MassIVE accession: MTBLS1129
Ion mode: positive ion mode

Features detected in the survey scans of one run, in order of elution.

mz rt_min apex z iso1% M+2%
805.331 2.37 9.3e3 1 41 -
734.300 2.37 3.3e4 1 28 11
386.627 2.37 3.1e4 2 30 -
441.330 2.38 9.1e3 - - -
538.286 2.38 1.4e4 1 15 -
431.037 2.38 1.3e4 - - -
114.091 2.38 1.1e4 - - -
379.630 2.38 1.1e4 2 33 -
431.235 2.38 9.8e3 - - -
304.186 2.38 9.0e3 - - -
538.542 2.39 1.6e4 2 35 -
430.836 2.39 1.4e4 - - -
538.797 2.39 1.1e4 - - -
480.773 2.39 1.6e4 - - -
437.260 2.40 4.7e4 2 46 -
255.942 2.40 1.1e4 - - -
590.304 2.40 8.6e3 - - -
472.926 2.41 9.4e3 - - -
450.847 2.41 2.0e4 - - -
450.647 2.41 1.6e4 - - -
563.307 2.41 1.4e4 - - -
451.047 2.41 1.2e4 - - -
563.056 2.41 1.2e4 2 71 -
261.143 2.42 6.3e4 1 10 -
437.572 2.42 2.6e4 3 65 -
655.849 2.42 1.7e4 2 70 -
329.692 2.42 1.4e4 - - -
596.317 2.42 1.3e4 2 62 -
676.335 2.42 2.4e4 - - -
676.833 2.42 8.5e3 - - -
676.080 2.43 1.5e4 2 108 -
231.169 2.43 9.1e3 - - -
378.629 2.43 8.8e3 2 33 -
283.175 2.44 6.3e4 - - -
321.130 2.44 1.4e4 1 16 -
300.200 2.44 8.3e3 - - -
155.154 2.44 2.6e4 1 10 -
447.681 2.44 1.2e4 - - -
372.463 2.45 3.7e4 2 38 -
496.276 2.45 3.2e4 3 83 -
372.709 2.45 3.0e4 - - -
404.219 2.45 9.8e3 - - -
605.319 2.45 9.0e3 2 76 -
372.458 2.45 2.9e4 2 48 -
403.890 2.45 1.7e4 - - -
622.312 2.46 2.5e4 2 63 -
427.860 2.46 1.3e4 3 69 -
319.133 2.47 9.8e3 - - -
461.249 2.47 9.8e3 3 74 -
143.998 2.48 6.8e4 - - -
333.881 2.48 1.4e4 - - -
197.172 2.48 1.2e4 - - -
500.309 2.48 8.4e3 2 61 -
350.875 2.49 6.7e4 3 55 -
525.807 2.49 4.1e4 2 51 -
407.151 2.49 1.8e4 2 36 -
558.779 2.49 1.7e4 2 63 -
128.019 2.49 1.6e4 - - -
775.342 2.49 1.4e4 1 33 -
536.795 2.49 1.4e4 2 59 -
440.756 2.49 1.0e4 2 49 -
547.784 2.49 8.8e3 2 58 -
361.177 2.50 1.8e4 - - -
174.021 2.50 1.2e4 - - -
467.264 2.50 1.0e4 3 84 -
268.656 2.50 2.0e4 - - -
465.233 2.50 8.2e3 - - -
450.917 2.51 1.0e4 3 79 -
269.126 2.51 2.6e4 - - -
188.069 2.51 1.0e4 - - -
556.278 2.52 1.1e5 - - -
279.093 2.52 7.5e4 - - -
298.041 2.52 7.3e4 - - -
213.983 2.52 5.0e4 - - -
362.885 2.52 3.3e4 - - -
316.051 2.52 2.8e4 - - -
198.939 2.52 2.2e4 - - -
188.918 2.52 1.7e4 - - -
318.875 2.52 1.5e4 - - -
136.075 2.52 1.4e4 - - -
285.099 2.52 1.4e4 - - -
120.080 2.52 1.1e4 - - -
231.907 2.52 1.1e4 - - -
273.955 2.52 9.9e3 - - -
101.950 2.52 8.8e3 - - -
280.093 2.52 8.6e3 - - -
167.013 2.52 1.9e4 - - -
295.128 2.53 1.8e4 1 16 -
510.585 2.53 1.7e4 3 87 -
255.945 2.53 1.5e4 - - -
195.087 2.54 1.1e4 - - -
365.155 2.56 2.2e4 - - -
255.942 2.56 1.2e4 - - -
344.227 2.56 9.1e4 1 13 -
421.993 2.57 1.5e4 2 39 -
463.910 2.57 5.3e4 3 68 -
695.357 2.57 1.3e4 2 65 -
476.559 2.58 9.0e3 3 71 -
543.964 2.58 8.7e3 - - -
246.170 2.59 5.4e4 - - -
572.301 2.60 1.7e4 3 86 -
363.160 2.60 8.7e3 - - -
710.083 2.60 6.3e4 - - -
709.937 2.60 6.1e4 - - -
710.224 2.60 4.7e4 - - -
827.921 2.60 3.3e4 3 121 -
660.779 2.60 2.5e4 - - -
770.734 2.60 2.3e4 - - -
621.323 2.60 2.3e4 - - -
660.918 2.60 2.0e4 - - -
660.632 2.60 1.9e4 - - -
710.508 2.60 1.7e4 - - -
709.651 2.60 1.7e4 1 47 -
661.063 2.60 1.5e4 - - -
621.577 2.60 1.5e4 - - -
621.199 2.60 1.3e4 2 64 -
578.306 2.60 1.1e4 - - -
578.435 2.60 1.1e4 - - -
993.508 2.60 1.0e4 - - -
993.704 2.60 9.9e3 - - -
661.210 2.60 9.4e3 - - -
993.296 2.60 8.9e3 - - -
834.244 2.60 8.6e3 3 118 -
679.215 2.60 8.6e3 - - -
578.181 2.60 8.5e3 2 56 -
652.805 2.61 1.0e5 2 60 -
709.790 2.61 4.5e4 - - -
828.086 2.61 4.0e4 3 82 -
710.367 2.61 2.7e4 - - -
827.755 2.61 1.2e4 - - -
255.942 2.61 1.2e4 - - -
834.410 2.61 1.1e4 - - -
448.191 2.61 2.4e4 3 69 -
770.574 2.61 1.5e4 3 125 -
456.847 2.63 2.5e4 - - -
456.646 2.63 2.0e4 - - -
383.898 2.63 1.8e4 3 68 -
457.047 2.63 1.7e4 - - -
570.804 2.63 1.5e4 2 40 -
575.339 2.63 1.3e4 2 56 -
677.496 2.63 1.2e4 - - -
677.635 2.63 9.7e3 - - -
246.170 2.64 1.1e5 1 12 -
733.846 2.64 1.4e4 2 67 -
502.216 2.64 9.5e3 3 69 -
390.805 2.64 1.5e4 - - -
390.603 2.64 1.2e4 - - -
350.110 2.64 1.2e4 2 34 -
409.184 2.66 3.2e4 1 19 -
393.411 2.66 2.3e4 - - -
593.910 2.66 2.1e4 - - -
594.109 2.66 2.1e4 - - -
593.706 2.66 1.4e4 1 21 -
594.309 2.66 1.2e4 - - -
205.091 2.66 1.0e4 - - -
388.455 2.66 9.0e3 - - -
742.132 2.66 8.6e3 2 48 -
305.164 2.66 8.5e3 2 34 -
494.017 2.67 8.6e3 2 47 -
272.186 2.68 1.2e4 - - -
147.091 2.69 1.5e4 - - -
215.125 2.69 1.0e4 - - -
543.951 2.69 8.2e3 3 85 -
777.884 2.70 2.4e4 - - -
758.769 2.70 1.7e4 1 16 -
328.221 2.70 1.6e4 1 21 -
759.175 2.70 1.5e4 - - -
614.344 2.70 1.5e4 3 98 -
777.632 2.70 1.5e4 2 143 -
407.187 2.70 1.1e4 - - -
778.386 2.70 1.1e4 - - -
759.377 2.70 9.9e3 - - -
948.461 2.70 9.6e3 - - -
461.264 2.71 4.9e4 - - -
461.013 2.71 4.6e4 2 50 -
758.973 2.71 2.1e4 - - -
461.768 2.71 8.6e3 - - -
461.514 2.71 2.3e4 - - -
560.697 2.71 1.7e4 - - -
560.893 2.71 1.0e4 - - -
553.293 2.72 2.1e4 - - -
560.495 2.72 1.9e4 - - -
700.368 2.72 1.8e4 1 13 10
700.615 2.72 1.5e4 - - -
560.291 2.72 1.4e4 - - -
553.092 2.72 1.4e4 - - -
553.697 2.72 9.2e3 - - -
553.493 2.72 1.6e4 - - -
394.877 2.73 3.1e4 3 57 -
619.299 2.73 1.4e4 3 82 -
591.808 2.73 1.2e4 2 56 -
585.266 2.73 1.0e4 2 54 -
413.885 2.74 1.1e5 3 60 -
426.532 2.74 2.3e4 3 57 -
619.628 2.74 1.4e4 3 61 -
456.685 2.74 6.9e4 2 39 -
874.412 2.74 5.2e4 1 36 10
620.316 2.74 3.6e4 2 63 -
447.568 2.74 2.1e4 3 68 -
304.794 2.74 1.9e4 3 42 -
